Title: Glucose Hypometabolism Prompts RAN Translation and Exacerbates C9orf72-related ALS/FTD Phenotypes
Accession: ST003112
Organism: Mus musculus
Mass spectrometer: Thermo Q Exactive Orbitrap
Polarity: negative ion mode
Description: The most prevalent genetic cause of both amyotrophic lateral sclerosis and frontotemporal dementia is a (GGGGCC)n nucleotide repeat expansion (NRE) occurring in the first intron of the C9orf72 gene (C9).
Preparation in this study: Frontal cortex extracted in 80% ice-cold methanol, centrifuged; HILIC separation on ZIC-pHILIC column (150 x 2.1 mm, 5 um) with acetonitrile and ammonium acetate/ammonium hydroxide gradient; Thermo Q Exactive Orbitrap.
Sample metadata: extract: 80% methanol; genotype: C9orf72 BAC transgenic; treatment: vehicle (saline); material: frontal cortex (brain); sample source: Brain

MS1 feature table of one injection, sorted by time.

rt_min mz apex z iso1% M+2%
10.13 396.018 6.2e4 - - -
10.13 243.039 4.4e4 - - -
10.13 103.003 3.0e4 - - -
10.15 211.001 2.0e5 - - -
10.15 116.934 9.8e4 - - -
10.15 124.016 9.1e4 - - -
10.15 257.078 6.1e4 - - -
10.15 308.032 5.6e4 - - -
10.15 490.150 3.8e4 - - -
10.17 125.900 9.6e4 - - -
10.17 167.043 6.1e4 - - -
10.17 151.051 4.9e4 - - -
10.17 158.046 4.7e4 - - -
10.17 175.061 4.7e4 - - -
10.17 168.030 3.9e4 - - -
10.19 123.995 2.1e5 - - -
10.19 101.072 1.0e5 - - -
10.19 299.027 8.9e4 - - -
10.19 118.918 7.9e4 - - -
10.19 307.067 5.8e4 - - -
10.21 294.993 2.2e5 - - -
10.21 125.035 2.2e5 - - -
10.21 144.823 1.1e5 - - -
10.21 97.041 2.8e4 - - -
10.23 122.025 1.9e5 - - -
10.23 205.071 1.7e5 - - -
10.23 811.587 9.1e4 1 68 -
10.23 181.038 8.6e4 - - -
10.23 127.897 8.5e4 - - -
10.23 303.051 3.2e4 - - -
10.23 188.056 3.1e4 - - -
10.23 812.087 2.9e4 - - -
10.23 520.105 2.2e4 - - -
10.25 84.045 2.4e5 - - -
10.25 163.025 1.0e5 - - -
10.25 106.981 9.9e4 - - -
10.25 103.053 9.7e4 - - -
10.25 293.997 8.1e4 - - -
10.25 937.601 7.1e4 - - -
10.25 102.083 7.0e4 - - -
10.25 125.965 6.4e4 - - -
10.25 281.996 6.3e4 - - -
10.25 253.013 5.5e4 - - -
10.27 250.020 2.4e5 - - -
10.27 145.017 1.8e5 - - -
10.27 521.033 1.5e5 - - -
10.27 102.052 1.2e5 - - -
10.27 286.978 7.8e4 - - -
10.27 269.014 2.2e4 - - -
10.29 136.991 1.5e5 - - -
10.29 102.059 9.7e4 - - -
10.29 404.057 9.6e4 - - -
10.29 128.007 9.4e4 - - -
10.29 273.000 8.6e4 - - -
10.29 121.039 6.3e4 - - -
10.29 169.098 6.0e4 - - -
10.29 81.953 2.7e4 - - -
10.29 93.972 2.4e4 - - -
10.31 123.818 2.3e5 - - -
10.31 123.997 1.6e5 - - -
10.31 999.108 1.3e5 - - -
10.31 249.032 1.2e5 - - -
10.31 221.066 8.5e4 - - -
10.31 335.095 7.8e4 - - -
10.31 248.920 7.4e4 - - -
10.31 875.593 6.3e4 - - -
10.31 102.029 5.0e4 - - -
10.31 376.032 4.7e4 - - -
10.33 106.981 9.8e4 - - -
10.33 290.088 7.9e4 - - -
10.33 133.014 6.8e4 - - -
10.33 936.601 6.6e4 - - -
10.33 249.128 6.2e4 - - -
10.33 300.019 5.6e4 - - -
10.33 102.084 4.1e4 - - -
10.35 170.046 6.0e4 - - -
10.35 558.127 5.9e4 - - -
10.35 346.990 4.5e4 - - -
10.35 89.021 4.4e4 - - -
10.35 266.019 2.1e4 - - -
10.37 415.102 2.4e5 1 18 -
10.37 317.038 2.3e5 - - -
10.37 403.555 1.7e5 - - -
10.37 318.030 1.2e5 - - -
10.37 216.013 1.0e5 - - -
10.37 164.000 9.6e4 - - -
10.37 254.033 7.5e4 - - -
10.37 221.984 5.8e4 - - -
10.37 346.055 4.7e4 - - -
10.37 288.120 4.4e4 - - -
10.37 808.118 4.0e4 - - -
10.37 128.072 3.8e4 - - -
10.39 771.062 6.9e4 - - -
10.39 125.047 5.2e4 - - -
10.39 157.006 4.6e4 - - -
10.39 150.002 4.1e4 - - -
10.39 256.236 4.0e4 - - -
10.39 316.052 2.6e4 - - -
10.41 123.020 1.2e5 - - -
10.41 137.035 9.4e4 - - -
10.41 168.043 5.5e4 - - -
10.41 412.072 4.1e4 - - -
10.41 113.048 4.0e4 - - -
10.41 89.002 3.8e4 - - -
10.41 245.114 3.5e4 - - -
10.41 248.060 3.4e4 - - -
10.41 129.092 2.8e4 - - -
10.41 127.997 2.6e4 - - -
10.43 166.029 5.7e4 - - -
10.43 166.975 4.6e4 - - -
10.43 100.040 3.8e4 - - -
10.43 119.025 3.5e4 - - -
10.43 215.056 3.5e4 - - -
10.43 324.016 3.4e4 - - -
10.43 334.045 3.3e4 - - -
10.45 115.003 2.4e5 - - -
10.45 314.019 1.9e5 - - -
10.45 572.079 1.5e5 - - -
10.45 364.092 1.2e5 - - -
10.45 263.070 1.2e5 - - -
10.45 199.001 8.7e4 - - -
10.45 318.039 5.8e4 - - -
10.45 490.049 4.4e4 - - -
10.45 896.076 3.8e4 - - -
10.45 149.945 3.4e4 - - -
10.45 167.044 3.3e4 - - -
10.45 431.091 3.1e4 - - -
10.45 220.082 3.0e4 - - -
10.45 543.015 2.9e4 - - -
10.45 157.062 2.9e4 - - -
10.45 139.051 2.8e4 - - -
10.47 173.082 9.2e4 - - -
10.47 154.087 5.4e4 - - -
10.47 143.046 4.8e4 - - -
10.47 279.076 3.6e4 - - -
10.47 212.835 3.2e4 - - -
10.47 140.986 3.2e4 - - -
10.47 336.105 3.0e4 - - -
10.47 229.071 3.0e4 - - -
10.47 128.046 2.7e4 - - -
10.47 207.014 2.5e4 - - -
10.47 168.030 2.5e4 - - -
10.49 298.971 2.5e5 1 18 -
10.49 299.969 2.5e5 - - -
10.49 315.050 1.2e5 - - -
10.49 264.108 7.9e4 - - -
10.49 89.021 5.7e4 - - -
10.49 418.000 4.5e4 - - -
10.49 89.046 3.6e4 - - -
10.49 500.125 3.4e4 - - -
10.49 357.939 3.2e4 - - -
10.49 138.056 3.0e4 - - -
10.49 115.015 2.7e4 - - -
10.49 119.069 2.4e4 - - -
10.51 256.049 1.6e5 - - -
10.51 787.116 1.1e5 - - -
10.51 253.031 6.7e4 - - -
10.51 95.025 6.2e4 - - -
10.51 234.033 6.1e4 - - -
10.51 240.051 5.7e4 - - -
10.51 321.082 5.5e4 - - -
10.51 116.046 4.7e4 - - -
10.51 378.097 4.6e4 - - -
10.51 132.043 3.7e4 - - -
10.51 320.062 3.1e4 - - -
10.51 263.041 3.0e4 - - -
10.51 419.956 2.8e4 - - -
10.51 150.056 2.6e4 - - -
10.51 256.061 2.3e4 - - -
10.51 95.980 2.0e4 - - -
10.53 323.073 2.5e5 1 12 -
10.53 305.062 1.7e5 - - -
10.53 540.053 1.5e5 - - -
10.53 140.072 9.4e4 - - -
10.53 187.061 8.3e4 - - -
10.53 372.096 4.4e4 - - -
10.53 453.927 3.8e4 - - -
10.53 278.043 3.5e4 - - -
10.53 134.025 2.6e4 - - -
10.53 185.045 2.5e4 - - -
10.53 116.929 2.5e4 - - -
10.53 289.140 2.4e4 - - -
10.53 87.045 2.4e4 - - -
10.53 203.023 2.4e4 - - -
10.53 127.076 2.2e4 - - -
10.53 168.066 2.1e4 - - -
10.53 128.074 2.1e4 - - -
10.55 319.027 2.3e5 1 12 -
10.55 99.006 2.3e5 - - -
10.55 305.011 2.0e5 - - -
10.55 174.954 6.1e4 - - -
10.55 247.990 5.2e4 - - -
10.55 144.006 4.3e4 - - -
10.55 207.030 4.2e4 - - -
10.55 236.953 3.7e4 - - -
10.55 213.049 3.3e4 - - -
10.55 356.113 3.0e4 - - -
10.55 272.883 2.7e4 - - -
10.55 237.950 2.5e4 - - -
10.55 182.046 2.2e4 - - -
10.55 139.040 2.0e4 - - -
10.57 232.979 2.3e5 - - -
10.57 194.906 1.3e5 - - -
10.57 184.061 1.0e5 - - -
10.57 110.976 8.9e4 - - -
10.57 173.957 8.7e4 - - -
10.57 144.030 8.2e4 - - -
10.57 417.126 8.0e4 - - -
10.57 154.947 7.8e4 - - -
10.57 304.071 6.9e4 - - -
10.57 313.931 6.9e4 - - -
10.57 120.012 6.8e4 - - -
10.57 135.045 6.8e4 - - -
10.57 353.072 6.4e4 - - -
10.57 361.007 6.4e4 - - -
10.57 226.096 6.3e4 - - -
10.57 399.064 6.2e4 - - -
10.57 365.036 6.1e4 - - -
10.57 166.054 5.1e4 - - -
10.57 283.030 5.0e4 - - -
10.57 451.206 4.9e4 - - -
10.57 307.102 4.9e4 - - -
10.57 214.833 4.7e4 - - -
10.57 466.123 4.7e4 - - -
10.57 248.041 4.5e4 - - -
10.57 161.057 4.0e4 - - -
10.57 360.087 3.7e4 - - -
10.57 119.039 3.6e4 - - -
10.57 257.176 3.5e4 - - -
10.57 128.040 3.3e4 - - -
10.57 155.071 2.9e4 - - -
10.57 113.061 2.7e4 - - -
10.57 250.986 2.5e4 - - -
10.57 191.010 2.4e4 - - -
10.57 406.902 2.4e4 - - -
10.57 139.999 2.4e4 - - -
10.57 189.040 2.3e4 - - -
10.57 124.991 2.3e4 - - -
10.57 131.023 2.2e4 - - -
10.57 158.127 2.1e4 - - -
10.59 231.098 1.5e5 - - -
10.59 371.083 1.5e5 - - -
10.59 388.065 9.8e4 - - -
10.59 353.021 5.5e4 - - -
10.59 171.102 5.3e4 - - -
10.59 347.025 3.9e4 - - -
10.59 201.077 3.6e4 - - -
10.59 158.910 3.0e4 - - -
10.59 405.091 2.9e4 - - -
10.59 233.978 2.7e4 - - -
10.59 152.072 2.7e4 - - -
10.59 576.100 2.4e4 - - -
10.59 155.008 2.1e4 - - -
10.59 130.998 2.1e4 - - -
10.61 122.025 1.7e5 - - -
10.61 361.045 1.7e5 - - -
10.61 161.045 9.8e4 - - -
10.61 404.059 6.3e4 - - -
10.61 127.005 5.6e4 - - -
10.61 119.030 3.3e4 - - -
10.61 132.982 3.0e4 - - -
10.61 394.111 2.8e4 - - -
10.61 462.137 2.6e4 - - -
10.61 362.969 2.5e4 - - -
10.61 160.061 2.5e4 - - -
10.61 384.050 2.3e4 - - -
10.61 103.004 2.1e4 - - -
10.61 159.102 2.0e4 - - -
10.63 429.104 2.4e5 - - -
10.63 296.052 1.8e5 - - -
10.63 465.991 1.2e5 - - -
10.63 125.900 1.0e5 - - -
10.63 364.985 8.5e4 - - -
10.63 295.078 7.3e4 - - -
10.63 101.061 4.8e4 - - -
10.63 108.045 3.9e4 - - -
10.63 357.067 3.0e4 - - -
10.63 265.020 2.8e4 - - -
10.63 169.062 2.7e4 - - -
10.63 78.958 2.3e4 - - -
10.63 877.158 2.0e4 - - -
10.65 451.086 1.1e5 - - -
10.65 321.130 9.7e4 - - -
10.65 356.103 4.9e4 - - -
10.65 215.046 4.4e4 - - -
10.65 382.996 4.4e4 - - -
10.65 396.000 3.2e4 - - -
10.65 341.109 3.2e4 - - -
10.65 340.066 2.9e4 - - -
10.65 211.001 2.7e4 - - -
10.65 191.039 2.4e4 - - -
10.65 200.056 2.2e4 - - -
10.65 329.124 2.0e4 - - -
10.67 186.038 6.1e4 - - -
10.67 190.051 4.4e4 - - -
10.67 556.164 3.8e4 - - -
10.67 318.022 3.8e4 - - -
10.69 442.962 5.0e4 - - -
10.69 128.040 3.4e4 - - -
10.69 339.005 3.2e4 - - -
10.69 468.959 2.2e4 - - -
10.71 454.171 2.2e5 1 21 -
10.71 272.007 2.0e5 - - -
10.71 232.924 1.5e5 - - -
10.71 287.911 9.3e4 - - -
10.71 125.900 7.8e4 - - -
10.71 355.978 5.8e4 - - -
10.71 279.997 5.4e4 - - -
10.71 274.004 4.9e4 - - -
10.71 237.902 4.8e4 - - -
10.71 289.909 4.6e4 - - -
10.71 268.901 4.6e4 - - -
10.71 140.046 2.7e4 - - -
10.71 440.946 2.4e4 - - -
10.71 138.031 2.3e4 - - -
10.73 212.928 1.6e5 - - -
10.73 181.966 9.7e4 - - -
10.73 285.986 9.3e4 - - -
10.73 346.991 8.9e4 - - -
10.73 217.063 7.5e4 - - -
10.73 182.013 7.3e4 - - -
10.73 269.014 7.3e4 - - -
10.73 278.999 6.8e4 - - -
10.73 212.062 6.5e4 - - -
10.73 239.899 6.4e4 - - -
10.73 275.054 6.2e4 - - -
10.73 413.080 4.7e4 - - -
10.73 183.963 3.9e4 - - -
10.73 256.991 3.4e4 - - -
10.73 191.010 2.7e4 - - -
10.75 377.085 2.7e5 1 11 31
10.75 275.092 2.3e5 - - -
10.75 210.065 1.7e5 - - -
10.75 174.012 1.7e5 1 17 -
10.75 131.082 1.7e5 - - -
10.75 140.012 1.6e5 - - -
10.75 123.045 1.5e5 - - -
10.75 72.009 1.5e5 - - -
10.75 174.829 1.4e5 - - -
10.75 277.087 1.4e5 - - -
10.75 244.023 1.3e5 - - -
10.75 330.919 1.1e5 - - -
10.75 313.880 1.1e5 - - -
10.75 161.994 1.0e5 - - -
10.75 181.038 9.8e4 - - -
10.75 297.073 9.5e4 - - -
10.75 226.905 8.2e4 - - -
10.75 479.236 8.0e4 - - -
10.75 250.093 7.9e4 - - -
10.75 193.023 7.2e4 - - -
10.75 240.112 6.9e4 - - -
10.75 130.014 6.0e4 - - -
10.75 142.009 5.8e4 - - -
10.75 189.077 5.8e4 - - -
10.75 215.033 5.6e4 - - -
10.75 332.059 5.2e4 - - -
10.75 248.054 5.2e4 - - -
10.75 332.916 5.0e4 - - -
10.75 100.012 5.0e4 - - -
10.75 303.997 4.9e4 - - -
10.75 246.020 4.8e4 - - -
10.75 105.032 4.6e4 - - -
10.75 195.811 4.1e4 - - -
10.75 408.992 4.0e4 - - -
10.75 163.991 3.9e4 - - -
10.75 315.877 3.7e4 - - -
10.75 414.081 3.5e4 - - -
10.75 299.103 3.5e4 - - -
10.75 146.017 3.0e4 - - -
10.75 228.900 2.7e4 - - -
10.75 127.998 2.6e4 - - -
10.75 125.043 2.4e4 - - -
10.77 92.928 2.4e5 - - -
10.77 94.990 2.4e5 - - -
10.77 312.885 1.9e5 - - -
10.77 310.881 1.1e5 - - -
10.77 311.883 9.0e4 - - -
10.77 118.969 7.2e4 - - -
10.77 245.007 6.8e4 - - -
10.77 312.908 5.1e4 - - -
10.77 131.957 4.8e4 - - -
10.77 365.002 4.4e4 - - -
10.77 203.012 3.8e4 - - -
10.77 229.084 3.7e4 - - -
10.77 183.035 3.6e4 - - -
10.79 390.981 2.3e5 1 14 -
10.79 314.881 2.2e5 - - -
10.79 307.114 1.3e5 - - -
10.79 586.178 1.3e5 - - -
10.79 318.076 1.1e5 - - -
10.79 259.093 9.0e4 - - -
10.79 228.981 8.1e4 - - -
10.79 316.878 7.7e4 - - -
10.79 210.033 6.9e4 - - -
10.79 127.003 6.8e4 - - -
10.79 139.007 6.4e4 - - -
10.79 323.091 5.7e4 - - -
10.79 389.985 5.1e4 - - -
10.79 108.902 4.7e4 - - -
10.79 312.877 4.1e4 - - -
